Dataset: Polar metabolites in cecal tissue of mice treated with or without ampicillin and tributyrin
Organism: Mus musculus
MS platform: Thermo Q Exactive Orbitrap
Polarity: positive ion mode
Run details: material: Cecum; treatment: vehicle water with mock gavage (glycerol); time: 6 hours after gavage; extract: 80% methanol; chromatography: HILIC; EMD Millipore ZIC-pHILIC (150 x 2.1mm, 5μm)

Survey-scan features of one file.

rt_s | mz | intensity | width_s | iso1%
1176 | 185.127 | 4.9e6 | 28 | -
1180 | 100.076 | 6.2e5 | 101 | -
1190 | 144.927 | 4.9e5 | 235 | -
1218 | 100.076 | 6.2e5 | 82 | -
1220 | 72.081 | 1.4e6 | 100 | -
1222 | 89.107 | 1.2e6 | 96 | -
1383 | 100.075 | 6.6e5 | 256 | -
1451 | 132.077 | 8.6e5 | 8 | -
1461 | 151.035 | 5.9e5 | 434 | -
1573 | 88.112 | 1.1e6 | 608 | -
1573 | 74.096 | 7.1e5 | 786 | -
1589 | 100.112 | 1.4e6 | 826 | -
1591 | 102.128 | 7.8e5 | 720 | -
1593 | 90.091 | 1.2e6 | 824 | 5
1615 | 276.196 | 1.4e6 | 16 | 19
1619 | 172.133 | 8.8e5 | 40 | 9
1621 | 338.341 | 5.9e5 | 16 | 25
